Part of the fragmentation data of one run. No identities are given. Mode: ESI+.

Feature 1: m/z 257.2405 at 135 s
#m/z, intensidade
233.2144, 16
225.1138, 28
221.2158, 17
219.2079, 23
215.1987, 27
187.1682, 22
181.1560, 23
173.1531, 32
167.1406, 25
163.1437, 37
163.0739, 16
159.1376, 25
149.1290, 38
145.1287, 15
139.1107, 30
131.1093, 22
125.0952, 23
121.1010, 24
117.0899, 37
111.0799, 42
107.0859, 17
103.0746, 100

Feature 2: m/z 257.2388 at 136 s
#m/z, intensidade
237.2211, 24
219.2092, 30
215.1976, 20
201.1851, 22
187.1674, 21
173.1510, 28
163.1467, 37
159.1366, 33
153.1256, 39
149.1295, 39
145.1201, 41
139.1096, 20
131.1061, 54
125.0946, 24
121.0991, 21
117.0908, 31
111.1156, 21
111.0799, 26
109.0988, 31
107.0841, 20
103.0740, 100
101.0594, 32

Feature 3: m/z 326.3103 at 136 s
#m/z, intensidade
324.1487, 3
304.2928, 9
303.2881, 19
287.2869, 6
286.2789, 18
285.2771, 100
268.2677, 8
267.2676, 14
264.1509, 3
250.2627, 3
249.2564, 3
195.1736, 3
187.1681, 3
165.1598, 4
153.1255, 4
139.1463, 4
137.1311, 8
125.1287, 4
123.1140, 4
111.1164, 4
103.0734, 5
95.0839, 3

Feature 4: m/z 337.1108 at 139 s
#m/z, intensidade
335.2213, 58
335.1189, 48
335.0806, 71
319.3154, 64
317.2263, 100
301.1566, 64
230.1125, 64
227.1244, 68
193.0887, 61
185.1140, 64
181.9948, 71
168.0931, 68
149.0517, 61
128.0290, 64
121.0407, 61
117.0559, 71

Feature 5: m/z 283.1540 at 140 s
#m/z, intensidade
265.2609, 49
265.1404, 46
257.1502, 46
247.2443, 55
243.2264, 52
236.1564, 34
233.2203, 48
229.2156, 43
215.1973, 81
201.1812, 48
191.1769, 100
187.1687, 40
163.1474, 48
153.1256, 55
139.1113, 57
135.1133, 79
125.1301, 33
118.9196, 40
117.0902, 84
111.0777, 52
109.0999, 33
103.0727, 100

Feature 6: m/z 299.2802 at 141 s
#m/z, intensidade
285.2527, 3
277.2611, 4
276.2594, 7
275.2579, 24
259.2501, 3
258.2507, 15
257.2454, 100
240.2408, 7
239.2377, 25
205.0542, 3
201.1847, 4
191.1734, 3
187.1684, 5
172.8956, 3
163.1474, 3
159.1393, 3
149.0929, 2
130.0866, 3
127.1442, 4
123.1135, 5
121.0976, 4
109.1001, 6

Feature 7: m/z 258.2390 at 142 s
#m/z, intensidade
237.2194, 34
201.1794, 32
187.1662, 54
173.1534, 39
167.9901, 28
163.1420, 50
160.1369, 37
159.1350, 30
153.1270, 41
149.1333, 31
145.1196, 36
139.1102, 53
135.1137, 38
131.1072, 34
125.0936, 68
117.0898, 55
115.0760, 40
111.0791, 50
109.0995, 40
107.0843, 32
103.0751, 100
95.0853, 51

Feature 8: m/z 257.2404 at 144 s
#m/z, intensidade
237.2117, 26
219.2104, 39
215.1991, 28
201.1821, 32
173.1526, 46
167.1408, 23
163.1454, 25
159.1365, 71
153.1263, 35
149.1299, 26
145.1180, 50
139.1476, 28
139.1122, 32
137.1359, 26
135.1158, 37
131.1055, 68
123.1146, 26
117.0894, 76
109.0983, 30
103.0754, 100
101.0603, 24
95.0835, 30

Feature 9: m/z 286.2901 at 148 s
#m/z, intensidade
265.2484, 46
247.2256, 41
243.2276, 37
229.2133, 45
201.1819, 54
187.1649, 46
181.1591, 41
177.1633, 68
163.1461, 56
159.1388, 49
153.1231, 49
149.1323, 100
145.1211, 41
139.1087, 50
135.1157, 55
125.0962, 46
117.0904, 55
115.0790, 37
111.0791, 42
109.1016, 63
103.0760, 65
97.0979, 50

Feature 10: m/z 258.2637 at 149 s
#m/z, intensidade
256.2553, 41
237.2202, 59
233.2166, 32
223.1302, 30
215.1977, 100
205.1775, 27
201.1838, 31
173.1531, 35
169.1595, 30
163.1316, 26
159.1388, 27
139.1138, 26
137.1286, 27
135.1183, 44
131.1056, 80
125.0955, 48
117.0911, 50
115.0748, 26
110.1027, 26
107.0855, 56
103.0742, 69
97.0626, 36

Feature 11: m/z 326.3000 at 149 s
#m/z, intensidade
304.2890, 8
303.2869, 30
296.7602, 3
287.2834, 8
286.2800, 30
285.2770, 100
268.2716, 6
267.2664, 22
266.2490, 5
257.2429, 3
249.2599, 7
249.1852, 4
247.2353, 4
201.1823, 3
177.1647, 5
173.1507, 4
141.1659, 3
137.1306, 5
109.1010, 3
97.0983, 7
95.0848, 3
86.0207, 3

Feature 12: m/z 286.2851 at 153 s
#m/z, intensidade
258.0152, 44
247.2315, 56
235.1311, 56
229.2145, 60
215.1993, 45
205.2138, 44
201.1844, 84
195.1727, 64
181.1586, 45
174.1555, 93
159.1372, 65
153.1625, 44
145.1228, 45
139.1146, 45
131.1044, 60
125.0940, 67
111.1168, 58
107.0836, 65
107.0533, 42
103.0778, 85
97.0658, 100
95.0839, 42

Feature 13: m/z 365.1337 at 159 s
#m/z, intensidade
365.1346, 100
363.1973, 7
348.1919, 7
321.2333, 8
308.1072, 7
285.2829, 13
279.1144, 7
277.1548, 8
267.2569, 7
246.7805, 7
234.1165, 5
166.0911, 8

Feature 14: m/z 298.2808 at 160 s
#m/z, intensidade
276.2575, 3
275.2580, 21
259.2507, 4
258.2484, 30
257.2455, 100
240.2393, 4
239.2353, 18
237.1506, 3
233.1476, 3
219.2052, 4
215.2011, 4
173.1488, 3
167.1421, 4
149.1357, 3
145.1208, 4
131.1069, 3
117.0918, 4
111.1152, 4
111.0812, 4
109.1006, 4
103.0725, 6
93.0707, 3

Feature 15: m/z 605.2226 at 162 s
#m/z, intensidade
605.2216, 100
603.1968, 19
594.3403, 10
567.1519, 8
565.1461, 11
433.1313, 9
418.8923, 9
382.1446, 8
379.1500, 8
365.1352, 14
331.1835, 8
325.1114, 9
293.1372, 9
280.1684, 8
267.1581, 9
265.1374, 14
250.1190, 8
180.0262, 9
170.0683, 8
167.0688, 9
129.1021, 9
111.0498, 8

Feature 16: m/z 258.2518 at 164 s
#m/z, intensidade
258.2496, 100
207.1007, 19
205.1768, 22
201.1804, 26
187.1707, 47
173.1517, 36
171.1392, 22
167.1405, 28
163.1464, 23
143.1071, 26
140.1096, 30
139.1092, 40
138.0393, 22
135.1152, 69
132.0259, 19
131.1068, 18
129.0914, 20
125.0949, 25
117.0899, 45
103.0747, 74
97.0998, 33
95.0839, 19

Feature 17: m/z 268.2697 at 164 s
#m/z, intensidade
251.2041, 38
251.1568, 51
249.1095, 91
247.2243, 40
229.2151, 98
215.1691, 45
210.1159, 44
209.1101, 36
206.0777, 38
191.1405, 40
180.1063, 38
173.0945, 36
151.0488, 49
137.1310, 62
135.0840, 38
134.0392, 35
125.1302, 40
123.1118, 36
111.1126, 42
109.1011, 95
97.1040, 40
95.0869, 100

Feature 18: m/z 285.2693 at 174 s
#m/z, intensidade
268.2641, 45
259.1053, 45
253.0802, 50
244.2318, 55
243.2290, 50
237.2210, 60
223.2103, 43
215.1968, 66
209.1889, 79
206.1804, 48
198.1049, 45
192.1809, 48
153.1181, 55
145.1215, 55
137.1380, 41
135.1150, 69
125.0946, 53
121.0977, 41
117.0911, 100
111.1158, 43
103.0744, 64
95.0837, 41

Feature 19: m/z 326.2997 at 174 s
#m/z, intensidade
304.2966, 10
303.2858, 10
292.1815, 4
291.0951, 5
287.2788, 9
286.2792, 23
285.2762, 100
267.2652, 14
265.2520, 7
251.1253, 6
249.2579, 7
247.2382, 7
187.1784, 5
151.1490, 5
144.0744, 9
139.1088, 7
128.0695, 6
125.0968, 5
123.1111, 7
98.1027, 4
97.0599, 4
95.0872, 6

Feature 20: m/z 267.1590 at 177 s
#m/z, intensidade
265.2583, 20
265.1363, 100
263.0757, 19
251.1661, 18
249.1452, 44
247.2319, 19
247.1522, 19
209.1101, 35
205.0886, 18
189.0899, 19
182.1155, 22
154.1259, 18
150.0939, 17
146.0954, 19
130.0661, 21
123.1166, 21
117.0645, 20
115.0503, 18
111.1146, 23
109.0988, 29
97.1009, 21
95.0844, 28

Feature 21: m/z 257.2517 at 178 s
#m/z, intensidade
220.2161, 44
219.2086, 52
215.1984, 45
215.0143, 35
173.1525, 32
159.1361, 86
153.1237, 55
149.1292, 48
147.1148, 35
145.1176, 32
139.1087, 34
131.1069, 52
121.1021, 59
120.0911, 32
117.0877, 86
113.0638, 38
111.1125, 41
111.0813, 70
103.0753, 100
101.0588, 58
97.0663, 34
95.0470, 37

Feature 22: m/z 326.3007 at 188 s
#m/z, intensidade
304.2928, 6
303.2879, 11
291.0983, 5
287.2812, 6
286.2822, 29
285.2768, 100
268.2888, 5
268.2629, 7
267.2683, 14
265.2541, 7
249.2601, 5
246.1125, 5
243.2235, 6
229.2146, 5
205.1966, 5
201.1835, 5
153.0910, 5
125.0945, 5
123.1167, 4
122.1017, 4
111.1147, 6
109.0994, 7

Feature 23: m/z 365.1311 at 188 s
#m/z, intensidade
363.2218, 100
363.1843, 81
363.1359, 51
348.2141, 49
314.1037, 51
296.1267, 49
295.1354, 56
291.2986, 58
248.1309, 60
239.1386, 49
225.1094, 58
224.0547, 47
209.1169, 54
193.1109, 51
182.0888, 54
177.1143, 51
170.8548, 47
165.1240, 49
152.0400, 47
146.0330, 54
133.0673, 60
124.0826, 58

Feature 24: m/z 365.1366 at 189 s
#m/z, intensidade
365.1320, 100
347.1447, 7
345.2208, 10
261.0804, 8
252.2020, 7
251.2083, 7
250.1495, 7
245.1903, 9
233.0898, 8
231.0938, 8
207.1064, 9
195.1330, 7
192.0900, 8
191.0526, 7
173.1101, 7
153.0886, 8
141.1162, 7
138.0976, 8
133.0833, 8
119.0867, 7
111.0812, 7
110.0589, 7

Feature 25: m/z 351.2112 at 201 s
#m/z, intensidade
351.2115, 100
349.1651, 9
334.9059, 7
327.1792, 7
327.0390, 7
313.1353, 7
302.2064, 7
293.0350, 8
283.1779, 8
277.1116, 7
271.1503, 8
235.0901, 9
212.0944, 8
210.0494, 7
191.0744, 7
167.1047, 11
167.0636, 9
150.0047, 7
136.9179, 7
123.1144, 9
107.0881, 7
102.9624, 7

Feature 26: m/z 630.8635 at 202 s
#m/z, intensidade
630.8604, 100
628.8871, 33
628.3820, 43
624.2792, 11
623.3492, 18
622.8513, 22
622.3497, 46
620.8734, 11
619.8687, 33
612.3568, 12
549.1246, 9
525.2836, 9
377.1702, 9
366.1395, 9
364.1791, 9
335.1897, 9
303.1403, 9
250.1462, 9
199.0938, 10
188.1097, 9
151.0946, 9
133.0860, 24

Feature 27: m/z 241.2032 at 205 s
#m/z, intensidade
241.2027, 100
239.2333, 7
239.1215, 4
225.1490, 4
224.0902, 3
223.1364, 3
201.1811, 2
201.1328, 3
195.1201, 2
181.0251, 3
173.0498, 3
155.1781, 3
141.1846, 2
137.1319, 4
124.1167, 2
123.1163, 14
120.0802, 3
113.1314, 2
109.0985, 3
105.0385, 3
97.1003, 5
95.0837, 14

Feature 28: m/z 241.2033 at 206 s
#m/z, intensidade
241.2004, 100
239.2347, 26
238.1464, 7
234.1045, 8
195.1384, 8
184.1360, 6
183.1673, 6
179.0031, 7
171.1328, 7
166.0936, 7
163.0724, 6
155.1023, 7
151.1537, 7
149.0977, 7
145.0591, 6
142.1643, 6
139.1475, 7
137.1294, 6
123.1183, 11
109.1001, 23
96.0907, 7
95.0843, 13

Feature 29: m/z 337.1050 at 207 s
#m/z, intensidade
337.1025, 100
335.1791, 36
335.1168, 7
331.2147, 10
321.2003, 7
315.2038, 7
305.1582, 7
294.2375, 7
293.2301, 9
285.1754, 9
282.1684, 6
265.2569, 7
244.0519, 6
239.0493, 6
193.1217, 7
169.1205, 7
169.0455, 7
147.1161, 7
147.0872, 6
139.0500, 8
131.9709, 6
125.1011, 10

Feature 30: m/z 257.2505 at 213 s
#m/z, intensidade
219.2079, 71
215.1984, 43
187.1687, 79
173.1534, 46
167.1355, 37
163.1451, 33
159.1343, 39
153.1312, 38
153.0860, 33
140.0765, 32
139.1121, 44
138.1396, 29
135.1129, 73
130.0321, 29
123.1139, 48
121.0997, 51
117.0911, 86
111.0809, 58
109.1003, 47
103.0740, 100
101.0614, 32
95.0847, 30

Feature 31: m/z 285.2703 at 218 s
#m/z, intensidade
283.0944, 52
248.2287, 52
243.2337, 80
219.1974, 50
199.1640, 59
197.1824, 52
188.1670, 54
187.1663, 67
177.1629, 70
173.1526, 98
159.1346, 63
159.1095, 46
135.1170, 87
131.1053, 52
125.0958, 50
121.1009, 74
111.1138, 72
107.0831, 46
103.0752, 100
101.0628, 48
97.0990, 59
89.0600, 50

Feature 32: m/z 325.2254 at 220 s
#m/z, intensidade
325.2290, 8
307.2282, 6
304.2874, 12
303.2887, 28
286.2817, 11
285.2768, 100
281.1141, 5
268.2681, 7
267.2639, 21
265.2495, 10
239.1262, 8
233.1651, 9
221.1151, 6
193.1881, 8
187.1646, 6
167.1150, 6
143.1070, 6
138.0578, 7
111.1209, 6
111.0748, 6
109.1009, 12
93.0687, 6

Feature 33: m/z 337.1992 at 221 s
#m/z, intensidade
337.1967, 100
335.1866, 41
335.0794, 33
321.1654, 33
319.2301, 20
319.1413, 27
310.2045, 31
299.9054, 30
298.9696, 30
268.2639, 36
265.1371, 27
257.2451, 30
252.0680, 34
239.2431, 43
239.2215, 29
220.1022, 33
207.0965, 30
201.0933, 30
191.1541, 31
151.0951, 29
149.0565, 30
145.0639, 30

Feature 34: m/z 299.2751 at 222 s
#m/z, intensidade
276.2590, 10
275.2574, 43
258.2928, 5
258.2495, 35
257.2466, 100
240.2374, 7
239.2355, 21
237.2238, 6
221.1476, 5
207.1091, 5
187.1687, 9
173.1511, 13
163.1438, 5
145.1334, 5
125.0975, 6
111.1146, 7
109.1019, 9
108.0924, 6
105.0304, 6
103.0774, 7
96.0888, 5
93.0677, 5

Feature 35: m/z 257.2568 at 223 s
#m/z, intensidade
237.2299, 27
233.2080, 27
221.2215, 33
219.2080, 27
197.8193, 26
173.1481, 30
167.1362, 38
161.0135, 26
160.1418, 27
154.1308, 30
153.1278, 46
145.1221, 43
139.1121, 31
137.1343, 25
135.1156, 25
131.1053, 44
123.0813, 30
117.0910, 44
107.0881, 36
103.0736, 100
97.1009, 30
96.0907, 25

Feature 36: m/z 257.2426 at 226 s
#m/z, intensidade
257.2460, 100
215.1999, 12
211.1775, 5
209.1842, 6
201.1834, 5
173.1553, 9
167.1434, 6
165.0906, 6
159.1380, 9
154.1308, 6
153.1278, 7
145.1197, 11
144.1076, 5
135.1154, 8
123.1177, 10
117.0910, 9
107.0831, 6
105.0691, 5
103.0744, 28
100.1255, 6
95.0829, 9
89.0591, 9

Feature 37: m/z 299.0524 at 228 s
#m/z, intensidade
299.0504, 20
297.2378, 6
297.0547, 23
279.1349, 4
276.2586, 4
275.2561, 31
275.2150, 6
259.2509, 5
258.2522, 9
257.2450, 100
256.2295, 5
240.2376, 6
239.2337, 13
200.9885, 9
176.0356, 6
160.9722, 12
158.9754, 7
125.0944, 5
117.0873, 5
111.0811, 5
109.0972, 6
103.0727, 9

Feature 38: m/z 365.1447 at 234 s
#m/z, intensidade
363.2401, 55
363.2097, 100
363.1688, 43
349.9151, 48
333.1688, 45
321.1689, 50
290.2440, 48
289.1442, 43
285.2727, 48
233.0775, 50
225.1041, 57
219.1004, 43
219.0710, 43
194.0817, 52
167.0712, 55
163.1523, 50
149.0589, 50
149.0227, 41
131.0816, 45

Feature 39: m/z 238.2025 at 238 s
#m/z, intensidade
238.2007, 57
236.1838, 4
231.1026, 5
223.1358, 3
219.1033, 3
207.1359, 5
201.0905, 4
195.1105, 3
182.0967, 3
165.0804, 6
164.0766, 12
163.0738, 100
137.1304, 5
125.0989, 5
109.0989, 10
106.0366, 6
105.0333, 66
95.0844, 5

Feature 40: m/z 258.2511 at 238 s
#m/z, intensidade
258.2483, 23
242.0279, 9
241.1441, 9
240.1449, 9
201.1891, 16
187.1683, 11
177.1434, 10
177.0877, 9
173.1534, 19
167.1464, 9
163.0730, 100
149.0249, 9
139.1133, 10
135.1151, 9
131.1052, 9
121.1019, 19
117.0925, 11
115.0725, 9
111.0790, 16
105.0337, 39
103.0755, 11
97.1009, 10

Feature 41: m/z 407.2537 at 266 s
#m/z, intensidade
407.2532, 100
391.2121, 4
389.2386, 5
387.2054, 4
385.1855, 4
371.2415, 4
261.0961, 3
251.0399, 3
241.1544, 4
217.1184, 3
200.0317, 3
199.0852, 3
177.1115, 3
167.1020, 3
140.0521, 3
139.0471, 11
134.1081, 3
122.0351, 3
121.0390, 9
113.0975, 3
104.9957, 3
101.0614, 3

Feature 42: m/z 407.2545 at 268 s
#m/z, intensidade
407.2522, 100
405.3509, 7
405.2209, 8
371.2420, 9
341.2335, 7
291.0744, 7
289.2050, 8
282.1216, 7
268.1303, 7
265.1047, 7
213.0945, 7
185.1274, 8
158.9690, 7
155.1098, 7
141.1161, 8
139.0500, 9
131.0839, 8
123.1166, 8
122.0424, 7
122.0248, 9
121.0379, 13
111.0454, 7

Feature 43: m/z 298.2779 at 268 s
#m/z, intensidade
277.2572, 6
276.2556, 16
275.2551, 27
259.2471, 6
258.2516, 28
257.2457, 100
240.2382, 10
239.2362, 20
226.2134, 5
201.1830, 5
159.1384, 8
157.1045, 5
153.1254, 6
144.9083, 5
137.1312, 5
125.0922, 5
123.1151, 8
117.0895, 9
117.0666, 5
103.0758, 6
97.0929, 4
95.0844, 9

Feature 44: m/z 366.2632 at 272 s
#m/z, intensidade
366.2621, 79
349.2530, 21
348.2547, 100
321.2616, 24
319.1483, 24
243.0838, 23
226.1246, 33
212.2015, 23
199.1023, 18
196.0644, 24
193.1245, 23
179.1521, 24
173.1170, 30
154.1185, 29
135.0815, 24
113.9789, 27
105.0711, 24
102.0585, 33

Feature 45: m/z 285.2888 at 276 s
#m/z, intensidade
251.1659, 20
247.2428, 48
244.2320, 28
241.2383, 46
240.2297, 100
230.2178, 20
221.0883, 21
211.0214, 20
201.1806, 30
187.1679, 38
181.1187, 22
167.1483, 24
156.0893, 19
145.1202, 22
136.1210, 20
135.1151, 19
131.1051, 21
127.1485, 34
126.0993, 22
125.0947, 34
106.0850, 19
103.0749, 35

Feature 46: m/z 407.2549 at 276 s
#m/z, intensidade
407.2516, 100
405.2919, 6
405.2589, 7
405.2206, 5
389.2480, 5
386.2202, 3
373.2258, 4
327.1947, 4
245.0847, 3
241.7496, 4
240.9033, 3
229.1391, 3
215.1746, 3
211.0301, 3
194.9967, 3
184.0793, 4
164.0067, 3
151.0755, 4
139.0758, 4
139.0501, 10
135.0422, 4
121.0388, 9

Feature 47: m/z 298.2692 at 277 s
#m/z, intensidade
279.1907, 4
277.2538, 4
275.2567, 18
265.0204, 4
260.1172, 5
258.2462, 14
257.2453, 100
254.2474, 6
240.2321, 55
239.2322, 22
221.2217, 4
215.1979, 4
207.1347, 4
205.1765, 6
180.1807, 4
149.1535, 4
139.1438, 4
136.0815, 4
123.1146, 5
117.0881, 5
105.0690, 4
95.0799, 7

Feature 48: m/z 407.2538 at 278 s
#m/z, intensidade
407.2504, 100
405.2570, 6
405.2220, 8
404.1373, 4
375.2033, 4
371.2663, 3
371.2012, 4
342.2368, 5
316.1505, 4
316.0571, 3
309.1687, 3
294.0533, 4
265.1435, 7
251.0462, 3
241.1873, 4
239.1353, 4
161.0942, 3
139.0505, 19
122.0423, 3
121.0379, 7
95.0663, 4
94.0725, 3

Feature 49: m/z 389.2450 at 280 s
#m/z, intensidade
389.2419, 100
387.2996, 8
369.2160, 7
369.1740, 8
347.1352, 7
328.2302, 7
280.9008, 7
280.2581, 9
273.0327, 7
266.1417, 7
259.1051, 8
251.0418, 9
250.1714, 7
210.7935, 9
199.0994, 7
180.1061, 8
167.0284, 22
149.0208, 13
123.1122, 7
122.0490, 8
121.0385, 10
111.0413, 9

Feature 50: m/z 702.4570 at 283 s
#m/z, intensidade
702.4550, 5
387.1692, 4
335.2990, 4
318.2855, 5
317.3679, 4
317.2879, 30
316.2821, 100
315.1969, 4
309.0361, 4
299.2755, 5
298.2716, 21
281.2666, 7
280.2617, 26
275.2152, 4
263.2338, 4
262.2512, 6
260.2348, 5
251.2540, 4
250.2520, 10
248.1378, 4
215.1981, 5
105.0685, 4

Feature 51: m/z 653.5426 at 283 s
#m/z, intensidade
596.0424, 7
410.2131, 6
409.1582, 8
367.1750, 6
342.2003, 6
339.2692, 29
338.2646, 100
335.2881, 8
316.2837, 8
298.2730, 6
278.2487, 6
265.1599, 6
260.2489, 6
255.1106, 7
250.2603, 6
245.1434, 8
238.1404, 7
221.1340, 10
199.1359, 7
177.1062, 6
151.0756, 6
133.0856, 6

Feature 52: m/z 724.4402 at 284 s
#m/z, intensidade
722.3911, 6
694.1271, 8
684.5484, 6
666.4424, 5
426.1418, 5
411.1639, 12
410.2856, 7
410.1631, 32
409.1605, 100
357.1863, 6
337.0977, 11
334.2943, 6
321.1819, 5
316.2831, 18
311.2230, 6
298.2688, 6
282.2520, 6
280.2638, 11
250.2584, 7
250.1462, 5
148.9910, 6
143.1070, 6

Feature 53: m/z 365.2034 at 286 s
#m/z, intensidade
365.2054, 67
363.2456, 15
363.2160, 19
348.1875, 23
347.1921, 100
345.1488, 19
285.2796, 31
259.1627, 20
247.1616, 21
226.1635, 18
177.1275, 18
162.9975, 20
153.1230, 18
148.1162, 20
123.0813, 21
111.0811, 23

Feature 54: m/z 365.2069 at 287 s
#m/z, intensidade
365.2037, 100
348.1888, 37
347.1957, 72
324.8639, 14
314.2129, 14
283.0643, 18
205.1197, 14
121.0430, 15

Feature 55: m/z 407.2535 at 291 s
#m/z, intensidade
407.2530, 100
390.2447, 4
389.2431, 23
386.2362, 2
383.2123, 4
368.3418, 2
346.1396, 2
342.2445, 2
341.1310, 2
295.1627, 2
280.2282, 2
270.1299, 2
251.1977, 2
249.1466, 2
215.1748, 2
203.1115, 3
150.9754, 2
139.0455, 4
122.0406, 4
121.0380, 6
116.0557, 2
93.0450, 2

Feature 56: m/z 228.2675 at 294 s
#m/z, intensidade
228.2677, 100
212.2336, 15
209.1830, 17
204.9644, 14
187.1212, 19
181.9488, 21
175.1459, 19
166.1141, 21
163.1169, 22
163.0727, 18
161.9459, 18
151.1098, 17
148.1157, 20
145.9308, 21
142.0814, 21
131.1113, 23
129.0681, 17
127.1061, 17
103.0734, 36

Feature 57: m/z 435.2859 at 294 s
#m/z, intensidade
435.2829, 100
433.2573, 10
433.1503, 10
416.0605, 6
389.2466, 10
376.2633, 6
373.2326, 8
353.2255, 6
353.1919, 7
339.1580, 8
308.1629, 6
266.1709, 7
236.1685, 7
194.9469, 8
155.0801, 8
143.0999, 7
139.0484, 15
127.0746, 8
124.0582, 6
121.0376, 14
110.9973, 7
95.0586, 7

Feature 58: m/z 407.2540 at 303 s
#m/z, intensidade
407.2517, 100
405.2550, 7
405.2151, 5
390.2500, 5
389.2394, 26
388.2825, 5
386.2480, 5
383.2135, 4
367.1104, 5
341.2358, 5
273.1068, 4
255.2091, 5
244.1235, 5
225.1482, 4
223.1212, 5
177.0826, 5
167.1073, 4
136.9249, 4
125.0923, 4
125.0567, 4
121.0391, 20

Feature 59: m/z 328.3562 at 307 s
#m/z, intensidade
328.3514, 42
304.2916, 18
303.2875, 19
295.2376, 7
286.2817, 21
285.2776, 100
269.0916, 8
268.2639, 10
259.2042, 13
247.2428, 7
243.9526, 7
173.1492, 14
167.1741, 7
149.0540, 8
145.1238, 9
127.0724, 7
125.0967, 10
123.1166, 12
113.1293, 9
111.0476, 7
105.0752, 8
97.1088, 8

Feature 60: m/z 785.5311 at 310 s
#m/z, intensidade
437.1906, 3
373.3219, 3
372.3273, 23
371.3250, 80
270.2669, 3
269.2651, 19
268.2626, 100
211.2054, 3
135.0793, 2
109.1027, 2

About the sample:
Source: Homo sapiens
Mass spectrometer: maXis
Study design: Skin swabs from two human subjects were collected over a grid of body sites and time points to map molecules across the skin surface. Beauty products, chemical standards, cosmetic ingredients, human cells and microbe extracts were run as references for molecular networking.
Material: skin swab
Data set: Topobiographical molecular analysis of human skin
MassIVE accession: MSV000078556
